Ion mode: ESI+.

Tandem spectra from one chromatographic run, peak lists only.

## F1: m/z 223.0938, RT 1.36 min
{"masses": [223.0937,117.0677,177.0888,205.0865,123.0429,205.0296,79.0557,182.0898,150.0577,216.9652,119.0495,179.0628,161.0215,120.0797,133.0805,90.0704,205.1206,137.0842,154.0183,199.0730,115.0572,121.0641],
 "heights": [1.00,0.05,0.04,0.04,0.03,0.03,0.03,0.03,0.03,0.02,0.02,0.02,0.02,0.02,0.02,0.02,0.02,0.02,0.02,0.02,0.01,0.01]}

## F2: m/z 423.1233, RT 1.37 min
{"masses": [291.0842,223.0926,225.1089,139.0371,123.0431,224.0961,292.0886,291.1223,289.1183,388.1225,135.0491,165.0555,421.1671,119.0459,218.1574,274.0838,317.0267,140.0404,147.0240,259.1031,141.0407,176.0816],
 "heights": [1.00,0.74,0.44,0.37,0.25,0.08,0.07,0.06,0.06,0.06,0.05,0.05,0.05,0.04,0.04,0.04,0.04,0.04,0.04,0.04,0.04,0.04]}

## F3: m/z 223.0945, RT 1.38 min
{"masses": [223.0928,117.0706,177.0829,120.0826,162.0493,205.0871,183.0650,181.0778,137.0967,148.1416,123.0471,201.0144,168.9977,209.1385,124.0399,178.0812,159.0332,155.0629,167.0665,176.0890,166.0524,207.1089],
 "heights": [1.00,0.03,0.03,0.02,0.02,0.02,0.02,0.02,0.02,0.02,0.02,0.02,0.02,0.02,0.02,0.02,0.02,0.01,0.01,0.01,0.01,0.01]}

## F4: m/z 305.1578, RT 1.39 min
{"masses": [305.1544,137.0583,109.0294,243.0928,147.0456,99.0436,151.0374,120.0836,124.0751,241.1071,295.1302,124.0482,256.0477,272.0615,261.1289,182.1300,199.0432,123.0422,271.1541,276.0664,187.1092,177.0534],
 "heights": [1.00,0.29,0.08,0.08,0.07,0.06,0.06,0.06,0.06,0.06,0.06,0.05,0.05,0.05,0.05,0.05,0.05,0.05,0.05,0.05,0.04,0.04]}

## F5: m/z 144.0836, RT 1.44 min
{"masses": [144.0808,120.0556,121.0253,97.9953,115.0529,107.0863,108.0891,123.0288,84.0445,131.0392,84.9618],
 "heights": [1.00,0.10,0.10,0.08,0.07,0.07,0.07,0.07,0.06,0.06,0.06]}

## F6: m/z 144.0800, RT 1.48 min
{"masses": [144.0815,142.0391,119.0468,105.0199,127.0285,107.0847,117.0664,97.0646,127.0514,140.0387,100.0763,83.0476],
 "heights": [1.00,0.10,0.09,0.08,0.08,0.08,0.08,0.07,0.06,0.06,0.06,0.05]}

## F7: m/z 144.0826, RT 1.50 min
{"masses": [144.0802,98.0645,107.0825,114.0417,125.0875,82.0742,115.0524,98.0963,102.9693,95.9868,126.0967,85.0355,116.0585],
 "heights": [1.00,0.10,0.08,0.07,0.07,0.07,0.06,0.06,0.06,0.05,0.05,0.05,0.04]}

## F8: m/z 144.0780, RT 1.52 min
{"masses": [144.0795,97.1006,118.0613,85.0695,125.0553,121.9649,122.0203,103.0486,126.0971,132.1175],
 "heights": [1.00,0.11,0.09,0.08,0.07,0.07,0.07,0.06,0.06,0.05]}

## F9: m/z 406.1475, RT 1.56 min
{"masses": [303.0875,151.0365,404.1503,104.0720,137.0580,223.0936,304.0908,152.0389,139.0420,126.0538,285.1108,227.0920,372.3102,147.0508,169.1309,272.0874,375.0845,188.1358,207.0775,217.0524,390.0837,327.0736],
 "heights": [1.00,0.26,0.16,0.15,0.15,0.13,0.09,0.09,0.08,0.08,0.08,0.07,0.07,0.07,0.07,0.06,0.06,0.06,0.06,0.06,0.06,0.05]}

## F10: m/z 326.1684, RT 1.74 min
{"masses": [326.1711,280.1654,112.0876,262.1569,281.1708,185.0723,120.0791,247.0703,283.1796,270.0914,214.9651,307.0089,146.0731,209.1326,265.1622,156.0787,196.1090,277.0646,324.1480,195.0996,225.1222,179.0251],
 "heights": [1.00,0.55,0.05,0.05,0.05,0.04,0.03,0.03,0.03,0.03,0.03,0.03,0.03,0.03,0.03,0.03,0.03,0.03,0.03,0.02,0.02,0.02]}

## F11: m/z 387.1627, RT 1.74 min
{"masses": [387.1620,254.1525,192.0651,385.2213,157.1400,255.1503,258.1540,342.1559,268.0851,258.0843,120.0817,349.0890,357.2169,147.0546,219.1139,305.0883,385.1606,239.1521,300.1927,144.9938,367.0182,236.1443],
 "heights": [1.00,0.19,0.11,0.11,0.09,0.09,0.09,0.08,0.08,0.08,0.07,0.07,0.07,0.07,0.07,0.07,0.07,0.06,0.06,0.06,0.06,0.06]}

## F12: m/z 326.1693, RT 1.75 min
{"masses": [326.1730,280.1666,262.1512,281.1612,265.1411,253.1557,110.0724,168.0707,209.0957,247.1515,85.0284,187.0704,156.0660,135.0563,138.0647,168.9212,197.0823,236.1658,233.1217,324.1707,252.1388,269.1487],
 "heights": [1.00,0.37,0.09,0.07,0.05,0.04,0.03,0.03,0.03,0.03,0.02,0.02,0.02,0.02,0.02,0.02,0.02,0.02,0.02,0.02,0.02,0.02]}

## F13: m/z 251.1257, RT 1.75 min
{"masses": [251.1245,249.1154,89.0609,135.0190,233.0048,84.0800,191.0467,100.0460,131.0822,125.0669,166.1228,175.0415,83.0608,240.9823,186.1527,233.1325,207.1122,87.0402,147.0919,195.0486,246.1797,208.0708],
 "heights": [1.00,0.13,0.10,0.09,0.08,0.08,0.08,0.07,0.07,0.07,0.07,0.07,0.07,0.07,0.06,0.06,0.06,0.06,0.06,0.06,0.06,0.05]}

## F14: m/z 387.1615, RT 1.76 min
{"masses": [387.1620,254.1508,137.0608,206.1272,255.1467,385.1872,240.0132,172.9522,213.0351,236.1454,307.0881,146.0495,225.0896,282.0643,152.0735,130.0995,157.0779,185.0799,280.1239,372.6945,137.0801,203.0657],
 "heights": [1.00,0.21,0.14,0.09,0.07,0.06,0.06,0.05,0.05,0.05,0.05,0.05,0.05,0.04,0.04,0.04,0.04,0.04,0.04,0.04,0.04,0.04]}

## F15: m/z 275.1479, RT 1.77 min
{"masses": [275.1481,273.1172,86.1002,158.0022,239.0849,179.0601,234.0918,139.0509,188.0833,176.1116,125.0888,211.0384,195.1474,141.0907,156.0433,162.0403,271.0568,215.0457,243.1109,177.0954],
 "heights": [1.00,0.10,0.10,0.09,0.08,0.08,0.08,0.08,0.08,0.07,0.07,0.07,0.06,0.06,0.06,0.06,0.06,0.05,0.05,0.05]}

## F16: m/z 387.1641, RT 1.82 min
{"masses": [387.1619,385.2955,137.0580,225.1026,254.1428,385.0872,101.0589,254.1189,385.1300,218.0857,79.0530,177.1003,86.0600,200.0798,223.1286,284.1093,326.0381,173.1289,176.1067,185.1656,157.0959,163.0599],
 "heights": [1.00,0.07,0.07,0.07,0.07,0.06,0.06,0.06,0.05,0.05,0.05,0.05,0.04,0.04,0.04,0.04,0.04,0.04,0.04,0.04,0.04,0.04]}

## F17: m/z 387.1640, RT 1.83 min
{"masses": [387.1617,254.1478,216.1221,182.9983,147.0448,284.1090,224.9711,302.0772,327.1317,337.1118,110.0725,350.2091,183.1009,333.8231,385.2201,261.0650,370.1307,86.0969,137.0496,181.0417,151.0952,227.1010],
 "heights": [1.00,0.10,0.07,0.06,0.06,0.06,0.06,0.06,0.05,0.05,0.05,0.05,0.05,0.05,0.05,0.05,0.05,0.04,0.04,0.04,0.04,0.04]}

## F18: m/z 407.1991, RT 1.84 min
{"masses": [347.1689,209.0782,348.1739,185.0793,213.0734,407.1936,210.0820,151.0373,205.1150,301.0274,276.0907,349.2110,119.0563,193.0685,353.1810,123.0435,213.0986,124.0374,332.1640,370.0886,144.0815,147.0396],
 "heights": [1.00,0.23,0.12,0.11,0.10,0.07,0.06,0.06,0.05,0.05,0.05,0.05,0.04,0.04,0.04,0.04,0.04,0.04,0.04,0.04,0.03,0.03]}

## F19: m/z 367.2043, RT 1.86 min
{"masses": [324.2032,365.1816,137.0604,367.2092,167.0693,187.1300,347.1739,325.2055,186.0787,171.1010,234.1274,185.0759,225.1040,294.0951,322.1244,172.1051,285.0895,303.1220,163.0047,203.1256,168.9611,329.0743],
 "heights": [1.00,0.59,0.46,0.42,0.36,0.29,0.25,0.22,0.20,0.17,0.16,0.16,0.13,0.13,0.13,0.12,0.12,0.11,0.11,0.11,0.10,0.10]}

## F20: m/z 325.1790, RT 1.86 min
{"masses": [280.1649,323.1508,281.1635,265.1392,165.1014,253.1591,212.1305,125.0568,279.3127,82.0503,149.0646,210.1099,282.1737,176.0685,110.0639,173.0189,322.6930,109.0510,177.0676,99.0788,213.0865,262.1567],
 "heights": [1.00,0.15,0.14,0.13,0.08,0.08,0.07,0.06,0.06,0.06,0.06,0.06,0.06,0.06,0.05,0.05,0.05,0.05,0.05,0.05,0.05,0.05]}

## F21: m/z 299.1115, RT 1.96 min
{"masses": [268.0701,259.0606,277.0759,194.0526,185.0800,154.0596,209.0876,128.9855,197.0793,281.1469,280.1468,225.0659,268.0218,125.0639,183.0664,232.2655,133.0991,201.1500,238.1847,87.0404,220.1019,259.2589],
 "heights": [1.00,0.64,0.48,0.33,0.28,0.25,0.24,0.17,0.16,0.16,0.13,0.12,0.12,0.11,0.11,0.10,0.10,0.10,0.10,0.10,0.10,0.10]}

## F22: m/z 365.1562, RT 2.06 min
{"masses": [363.1610,365.1605,305.1591,192.1271,260.0712,243.0595,221.1407,148.0790,156.0598,121.0893,347.2935,156.0185,287.1075,164.0437,166.0855,311.0277,231.0797,292.1299,304.1201,141.0401,147.0414,170.0406],
 "heights": [1.00,0.88,0.21,0.08,0.06,0.06,0.05,0.05,0.05,0.05,0.05,0.04,0.04,0.04,0.04,0.04,0.04,0.04,0.04,0.04,0.04,0.04]}

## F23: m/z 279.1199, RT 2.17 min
{"masses": [279.1189,243.1585,136.0645,261.1270,243.1291,125.0929,178.0708,261.0324,162.0645,183.0572,224.0401,148.1223,193.0854,259.0744,106.0747,193.9256,260.1425,276.1829,93.0715,145.0890,254.0705,181.1264],
 "heights": [1.00,0.04,0.03,0.03,0.02,0.02,0.02,0.02,0.02,0.02,0.02,0.01,0.01,0.01,0.01,0.01,0.01,0.01,0.01,0.01,0.01,0.01]}

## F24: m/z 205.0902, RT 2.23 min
{"masses": [205.0901,183.0779,161.0583,139.0506,163.0250,143.1059,100.9895,141.0965,175.0287,81.0716,181.0329,133.1032,151.0673,145.1057,174.0714,93.0738,187.0357,187.0984,125.0927,133.0865,149.0603],
 "heights": [1.00,0.11,0.07,0.07,0.06,0.04,0.04,0.03,0.03,0.03,0.03,0.02,0.02,0.02,0.02,0.02,0.02,0.02,0.02,0.02,0.02]}

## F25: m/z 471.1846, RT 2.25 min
{"masses": [471.1832,469.1687,234.0892,259.0698,469.2767,232.0717,468.2456,181.0487,163.0378,185.0356,396.1436,235.0788,209.0819,468.1865,441.1828,139.0459,236.1270,241.0736,267.1602,155.0710,167.0729,253.0824],
 "heights": [1.00,0.30,0.13,0.03,0.03,0.03,0.03,0.03,0.02,0.02,0.02,0.02,0.02,0.02,0.02,0.02,0.02,0.02,0.02,0.01,0.01,0.01]}

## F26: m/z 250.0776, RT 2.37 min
{"masses": [250.0799,193.0605,107.0496,219.0186,201.0103,87.0451,184.0593,115.0371,231.1194,184.2355,223.0627,237.0270,98.9769,177.0080,189.0068,183.0009,137.0583,203.0317,133.0502,195.1385,148.0445,194.0442],
 "heights": [1.00,0.58,0.53,0.36,0.29,0.28,0.28,0.24,0.22,0.21,0.18,0.18,0.16,0.16,0.16,0.16,0.15,0.14,0.13,0.13,0.13,0.12]}

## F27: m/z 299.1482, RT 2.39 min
{"masses": [149.0588,203.0680,245.1146,191.1049,173.0930,157.0655,131.0477,187.0745,246.1216,227.1059,203.1066,263.1278,119.0481,144.0569,145.0646,191.0675,185.0967,173.0588,239.0919,143.0889,185.0601,192.1125],
 "heights": [1.00,0.83,0.55,0.37,0.35,0.24,0.23,0.21,0.21,0.21,0.18,0.17,0.16,0.14,0.13,0.12,0.12,0.11,0.10,0.09,0.09,0.08]}

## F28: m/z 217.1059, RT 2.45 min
{"masses": [217.1049,173.0779,111.0421,199.0936,155.0695,174.0849,173.1070,156.0078,172.1305,156.1358,165.0916,83.0380,139.1140,116.0682,112.0357,137.0985,180.0902,211.0108,127.0771,134.0399,135.0356,175.1502],
 "heights": [1.00,0.60,0.16,0.08,0.08,0.07,0.06,0.06,0.05,0.05,0.04,0.04,0.04,0.04,0.03,0.03,0.03,0.03,0.03,0.03,0.03,0.03]}

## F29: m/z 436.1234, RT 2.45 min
{"masses": [151.0392,436.1250,268.0794,418.1140,250.0734,124.0364,169.0512,185.0853,267.1581,400.1013,106.0269,416.2319,239.0858,417.2584,109.0330,347.1304,154.0799,133.0867,433.3033,258.1295,85.0289,345.1013],
 "heights": [1.00,0.80,0.18,0.11,0.10,0.10,0.09,0.08,0.07,0.06,0.06,0.06,0.06,0.06,0.05,0.05,0.05,0.05,0.05,0.05,0.05,0.05]}

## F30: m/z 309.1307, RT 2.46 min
{"masses": [309.1306,234.0857,307.1130,222.1474,307.1354,86.0947,149.0593,204.1385,233.1175,304.1323,165.0764,232.0790,292.0578,225.0750,144.0436,120.0760,238.0842,109.0628,125.0677,151.0324,168.0616,246.1628],
 "heights": [1.00,0.23,0.07,0.07,0.06,0.05,0.04,0.04,0.04,0.03,0.03,0.03,0.03,0.03,0.03,0.03,0.03,0.03,0.03,0.03,0.03,0.03]}

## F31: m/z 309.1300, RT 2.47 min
{"masses": [309.1321,307.1509,234.0843,129.1010,264.1211,175.0662,143.0547,191.1124,256.1372,190.0815,149.0561,189.1455,209.0842,93.0475,265.1587,163.0884,173.0473,159.0890,191.1415,274.1520,97.0877,202.1197],
 "heights": [1.00,0.15,0.08,0.06,0.06,0.06,0.05,0.05,0.05,0.05,0.05,0.05,0.04,0.04,0.04,0.04,0.04,0.04,0.04,0.03,0.03,0.03]}

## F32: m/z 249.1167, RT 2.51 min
{"masses": [249.1161,161.0673,227.1028,205.0875,233.0698,189.0465,191.1022,207.0560,163.0273,158.0724,232.1408,164.0755,220.1110,175.1145,191.0681,204.0786,115.0465,149.0556,183.1268,171.0716,169.0888,215.1348],
 "heights": [1.00,0.15,0.07,0.05,0.05,0.04,0.04,0.04,0.03,0.03,0.03,0.03,0.02,0.02,0.02,0.02,0.02,0.02,0.02,0.02,0.02,0.02]}

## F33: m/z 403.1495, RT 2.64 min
{"masses": [113.0704,302.1703,401.2394,401.1207,151.0368,167.0698,162.0629,299.0877,191.0733,361.8718,115.0753,329.1121,306.0798,401.1689,187.0679,161.9930,110.0640,144.0935,173.1040,173.1343,180.0232,235.0359],
 "heights": [1.00,0.13,0.07,0.07,0.06,0.06,0.06,0.06,0.05,0.05,0.05,0.05,0.05,0.05,0.04,0.04,0.04,0.04,0.04,0.04,0.04,0.04]}

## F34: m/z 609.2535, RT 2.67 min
{"masses": [303.0491,317.1394,465.0920,606.3705,299.1115,265.1485,267.1502,293.1264,205.0898,323.1459,147.0653,231.0883,159.0790,207.1077,129.0560,329.0819,388.0887,530.2915,85.0248,127.0412,304.0638,137.0581],
 "heights": [1.00,0.26,0.24,0.23,0.20,0.19,0.18,0.18,0.18,0.18,0.17,0.17,0.17,0.16,0.15,0.15,0.15,0.15,0.15,0.15,0.15,0.14]}

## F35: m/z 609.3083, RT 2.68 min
{"masses": [609.3066,303.0492,307.1501,367.2125,606.3662,304.0462,607.1971,365.1467,89.0599,607.2364,588.3415,607.1483,133.0847,329.2223,607.3295,321.1635,137.0588,219.1643,285.0430,415.1330,589.2493,284.2025],
 "heights": [1.00,0.25,0.06,0.04,0.04,0.03,0.03,0.03,0.03,0.03,0.02,0.02,0.02,0.02,0.02,0.02,0.02,0.02,0.02,0.02,0.02,0.02]}

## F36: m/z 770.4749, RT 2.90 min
{"masses": [770.4754,753.4457,133.0851,754.4425,89.0583,177.1131,248.1373,87.0449,236.1419,520.1917,584.2418,145.0843,167.0738,205.0857,181.0500,235.1262,189.1127,295.1757,481.7478,249.0714,365.0988,431.7314],
 "heights": [1.00,0.31,0.31,0.17,0.14,0.09,0.07,0.07,0.05,0.05,0.05,0.04,0.04,0.04,0.04,0.04,0.04,0.04,0.04,0.03,0.03,0.03]}

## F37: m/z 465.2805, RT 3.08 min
{"masses": [89.0594,133.0845,177.1108,145.0850,87.0422,101.0587,463.2283,131.0697,267.1693,189.1099,327.2018,371.2287,239.1465,117.0905,139.0833,462.2469,261.1206,183.1081,459.2838,258.1537,75.0453,83.0491],
 "heights": [1.00,0.68,0.31,0.17,0.17,0.14,0.11,0.10,0.10,0.09,0.08,0.08,0.06,0.06,0.06,0.06,0.06,0.05,0.05,0.05,0.05,0.04]}

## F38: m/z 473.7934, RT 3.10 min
{"masses": [133.0853,89.0600,177.1115,465.7792,465.2789,145.0840,339.2028,466.2914,327.2016,183.1122,134.0878,437.2371,258.1521,107.0487,393.2000,236.1359,432.2758,471.2878,107.0738,175.0971,90.0601,239.1427],
 "heights": [1.00,0.80,0.45,0.25,0.21,0.14,0.12,0.11,0.11,0.11,0.11,0.10,0.10,0.10,0.10,0.09,0.09,0.09,0.09,0.09,0.09,0.09]}

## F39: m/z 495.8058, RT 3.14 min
{"masses": [151.0379,89.0604,185.0800,133.0858,313.0909,177.1107,169.0462,295.0795,152.0410,153.0533,487.2940,280.1667,493.2653,437.2322,236.1376,494.2699,175.0951,145.0851,109.0662,139.0379,239.1528,393.2172],
 "heights": [1.00,0.35,0.33,0.32,0.23,0.21,0.17,0.15,0.11,0.10,0.09,0.07,0.06,0.06,0.06,0.06,0.05,0.05,0.05,0.05,0.05,0.05]}

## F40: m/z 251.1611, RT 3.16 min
{"masses": [251.1594,175.1077,153.1036,151.0768,151.0475,163.1605,119.0834,215.1487,216.1492,127.0727,167.0750,139.0408,79.0560,99.0005,190.1684,195.0961,201.0728,129.0878,160.0793,83.0834,132.0848,164.0965],
 "heights": [1.00,0.05,0.04,0.03,0.03,0.03,0.03,0.03,0.03,0.03,0.03,0.03,0.03,0.03,0.03,0.03,0.03,0.03,0.03,0.03,0.03,0.03]}

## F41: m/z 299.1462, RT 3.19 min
{"masses": [299.1469,223.1687,267.1715,282.1818,283.1456,111.0835,236.1741,133.1019,280.1873,125.0975,145.1041,297.1713,254.1892,158.0914,189.0922,187.1466,205.1541,98.0662,109.0991,200.0539,223.1286,265.1432],
 "heights": [1.00,0.07,0.06,0.05,0.05,0.04,0.04,0.03,0.03,0.03,0.03,0.03,0.03,0.02,0.02,0.02,0.02,0.02,0.02,0.02,0.02,0.02]}

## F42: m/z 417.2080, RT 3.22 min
{"masses": [417.2102,397.1672,167.0692,191.0694,415.1345,181.0482,147.0790,273.1085,355.2246,415.2218,401.1979,398.1607,133.0897,205.0865,155.1032,261.1157,176.0504,330.1241,132.0661,177.0520,184.0847,289.1827],
 "heights": [1.00,0.11,0.06,0.06,0.05,0.04,0.03,0.03,0.03,0.02,0.02,0.02,0.02,0.02,0.02,0.02,0.02,0.02,0.02,0.02,0.02,0.02]}

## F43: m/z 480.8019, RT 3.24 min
{"masses": [89.0592,133.0847,155.0974,177.1174,137.0609,221.1403,188.1030,151.0367,479.2743,166.0902,472.7873,232.1264,265.1621,87.0420,285.1170,461.2392,243.1554,479.1945,472.2887,438.3134,134.0821,327.0469],
 "heights": [1.00,0.81,0.50,0.44,0.32,0.31,0.27,0.26,0.25,0.23,0.22,0.20,0.19,0.17,0.16,0.15,0.14,0.14,0.13,0.13,0.13,0.12]}

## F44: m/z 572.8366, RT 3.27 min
{"masses": [133.0850,564.3256,89.0591,562.3440,564.8217,177.1097,572.8320,481.2593,280.1495,276.1499,561.8476,101.0613,134.0895,570.3079,437.2307,553.8447,569.3184,313.1271,493.2673,116.0727,571.2638,136.1107],
 "heights": [1.00,0.94,0.79,0.41,0.41,0.39,0.35,0.28,0.25,0.25,0.23,0.23,0.21,0.21,0.20,0.19,0.19,0.18,0.15,0.15,0.15,0.14]}

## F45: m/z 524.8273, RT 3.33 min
{"masses": [181.0476,89.0586,133.0853,523.2844,177.1106,280.1526,221.1354,144.0778,343.1059,239.1425,167.0715,137.0602,309.1907,267.1581,472.2860,516.3145,243.1567,522.2776,467.1975,283.1762,188.1063,166.0932],
 "heights": [1.00,0.93,0.61,0.47,0.45,0.36,0.32,0.23,0.22,0.20,0.17,0.16,0.14,0.14,0.14,0.13,0.12,0.12,0.11,0.10,0.10,0.10]}

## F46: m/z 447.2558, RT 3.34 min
{"masses": [447.2560,429.2099,445.2430,375.1808,247.1334,311.0734,199.1301,429.1501,277.1024,127.0777,89.0596,151.0431,340.1261,249.1415,355.0964,430.2111,148.0692,191.1028,196.0881,249.0600,411.2853,261.0767],
 "heights": [1.00,0.14,0.09,0.03,0.02,0.02,0.02,0.02,0.02,0.02,0.02,0.02,0.02,0.02,0.02,0.02,0.02,0.02,0.02,0.02,0.02,0.02]}

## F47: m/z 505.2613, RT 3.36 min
{"masses": [505.2599,503.2882,503.2465,362.2066,87.0428,279.0861,177.1102,503.1492,279.1313,502.2817,277.1277,459.2599,133.0828,181.0461,259.0730,324.2000,199.0703,475.2904,485.2440,199.1325,249.1229,329.0925],
 "heights": [1.00,0.12,0.07,0.06,0.04,0.04,0.04,0.03,0.03,0.03,0.02,0.02,0.02,0.02,0.02,0.02,0.02,0.02,0.02,0.02,0.02,0.02]}

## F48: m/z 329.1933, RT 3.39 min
{"masses": [329.1907,327.2152,327.1876,182.0744,309.2072,327.1398,135.0797,173.0818,121.0602,231.1457,167.0716,195.0997,312.1595,171.0318,186.0891,277.1710,123.0856,267.0877,172.0329,213.1206,203.0454,311.1464],
 "heights": [1.00,0.08,0.07,0.07,0.06,0.06,0.06,0.06,0.06,0.05,0.05,0.05,0.05,0.04,0.04,0.04,0.04,0.04,0.04,0.04,0.04,0.04]}

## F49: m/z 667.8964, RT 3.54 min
{"masses": [667.8922,665.4198,665.9255,133.0870,177.1133,665.3449,659.3883,89.0576,656.9077,657.3970,659.8828,660.3853,605.3130,657.9065,666.3300,144.0780,232.1330,177.0859,254.1449,243.1523,405.1577,101.0606],
 "heights": [1.00,0.76,0.75,0.67,0.52,0.41,0.38,0.37,0.36,0.28,0.27,0.23,0.23,0.20,0.17,0.16,0.16,0.16,0.16,0.15,0.14,0.14]}

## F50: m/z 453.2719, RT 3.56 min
{"masses": [215.1279,435.2581,451.2664,453.2779,133.0842,89.0604,436.2674,216.1298,259.1537,347.2035,303.1811,80.0544,177.1085,124.0787,391.2310,166.0918,125.0973,102.0654,168.1045,221.1328,155.0998,144.0783],
 "heights": [1.00,0.24,0.18,0.18,0.15,0.11,0.10,0.10,0.09,0.07,0.07,0.07,0.06,0.05,0.04,0.04,0.04,0.03,0.03,0.03,0.03,0.03]}

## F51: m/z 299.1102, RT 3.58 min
{"masses": [299.1117,111.0808,155.1044,297.1669,191.1098,146.0384,223.1709,263.1351,145.0835,208.1000,297.1415,95.0887,125.0294,168.0599,83.0157,155.0471,224.1314,168.0748,282.1822,294.9199,158.0887,193.0987],
 "heights": [1.00,0.12,0.11,0.09,0.07,0.06,0.06,0.06,0.06,0.06,0.06,0.05,0.05,0.05,0.05,0.05,0.05,0.04,0.04,0.04,0.04,0.04]}

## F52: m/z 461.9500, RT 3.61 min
{"masses": [133.0841,177.1132,89.0603,102.0676,124.0796,221.1378,146.0944,460.2338,80.0546,459.2545,155.0997,283.1728,265.1791,459.2152,407.1647,144.0785,151.0659,195.1032,443.2765,199.1231,178.1165,436.2387],
 "heights": [1.00,0.92,0.80,0.76,0.39,0.31,0.29,0.29,0.24,0.23,0.21,0.21,0.18,0.17,0.16,0.15,0.15,0.15,0.15,0.14,0.13,0.13]}

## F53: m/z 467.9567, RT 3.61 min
{"masses": [215.1284,89.0587,133.0873,465.2446,177.1112,466.2477,465.2885,146.0934,391.2420,80.0552,144.0745,213.1114,222.1469,453.2336,188.1007,102.0673,201.1115,111.0752,133.1064,448.2516,245.1376,375.2094],
 "heights": [1.00,0.56,0.50,0.49,0.41,0.30,0.25,0.23,0.21,0.20,0.19,0.16,0.16,0.16,0.15,0.14,0.13,0.13,0.13,0.13,0.13,0.13]}

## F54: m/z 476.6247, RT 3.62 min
{"masses": [133.0856,89.0584,155.0966,177.1133,102.0665,124.0788,221.1393,134.0876,474.2394,87.0462,80.0533,146.0938,199.1266,168.1074,120.0687,243.1571,166.0880,188.1021,117.0955,131.0658,371.2280,111.0737],
 "heights": [1.00,0.60,0.47,0.46,0.40,0.37,0.23,0.17,0.17,0.16,0.15,0.15,0.14,0.12,0.11,0.11,0.10,0.09,0.08,0.08,0.07,0.07]}

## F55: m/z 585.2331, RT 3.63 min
{"masses": [359.1485,153.0553,360.1514,327.1209,151.0382,339.1205,583.3845,389.1625,357.1290,89.0587,387.1422,309.1169,361.1602,253.0821,266.0956,163.0695,582.3452,583.3405,313.1045,369.1353,564.3485,341.1359],
 "heights": [1.00,0.35,0.29,0.27,0.17,0.15,0.15,0.14,0.11,0.10,0.08,0.08,0.07,0.07,0.07,0.07,0.06,0.06,0.06,0.06,0.06,0.05]}

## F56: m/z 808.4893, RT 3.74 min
{"masses": [808.4855,215.1262,133.0844,791.4561,216.1279,89.0610,259.1580,303.1807,209.0812,805.3835,792.4644,625.3434,805.4189,177.1078,791.5192,806.3845,181.0453,805.2769,348.1974,327.0818,794.4717,145.0842],
 "heights": [1.00,0.60,0.22,0.17,0.16,0.13,0.12,0.12,0.12,0.12,0.10,0.09,0.09,0.09,0.08,0.07,0.07,0.07,0.07,0.06,0.06,0.06]}

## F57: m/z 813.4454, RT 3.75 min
{"masses": [813.4441,809.4952,810.4978,215.1260,811.4615,625.3279,811.5108,216.1326,133.0881,254.1399,792.4688,359.1446,89.0603,450.2218,501.1572,175.0670,809.7907,811.3667,181.0518,137.0582,347.2046,811.2355],
 "heights": [1.00,0.05,0.03,0.02,0.02,0.02,0.02,0.01,0.01,0.01,0.01,0.01,0.01,0.01,0.01,0.01,0.01,0.01,0.01,0.01,0.01,0.01]}

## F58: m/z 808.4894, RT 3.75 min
{"masses": [215.1267,808.4964,259.1541,133.0848,303.1797,791.4654,167.0680,177.1095,101.0580,805.3957,131.0701,347.2017,792.4759,304.1804,793.4807,430.1903,216.1311,283.1530,167.0370,307.0945,632.2654,806.4390],
 "heights": [1.00,0.86,0.30,0.25,0.24,0.18,0.13,0.13,0.10,0.10,0.10,0.09,0.09,0.09,0.08,0.07,0.07,0.07,0.07,0.07,0.07,0.07]}

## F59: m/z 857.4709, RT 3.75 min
{"masses": [857.4723,853.5201,215.1269,669.3622,854.5082,855.4823,216.1323,89.0602,855.5373,133.0865,101.0585,261.1363,853.4375,221.1276,855.9697,394.2832,836.4947,855.3284,262.1219,465.2705,435.2684,606.2219],
 "heights": [1.00,0.05,0.04,0.03,0.03,0.02,0.02,0.02,0.02,0.01,0.01,0.01,0.01,0.01,0.01,0.01,0.01,0.01,0.01,0.01,0.01,0.01]}

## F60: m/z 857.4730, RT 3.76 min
{"masses": [857.4731,853.5195,854.5255,133.0867,215.1259,836.4939,669.3706,853.9548,855.5197,855.3742,837.5128,191.0676,855.4772,465.2551,259.1544,854.4446,855.4360,376.1483,846.2850,409.7417,669.3154,769.2233],
 "heights": [1.00,0.04,0.03,0.03,0.02,0.01,0.01,0.01,0.01,0.01,0.01,0.01,0.01,0.01,0.01,0.01,0.01,0.01,0.01,0.01,0.01,0.01]}
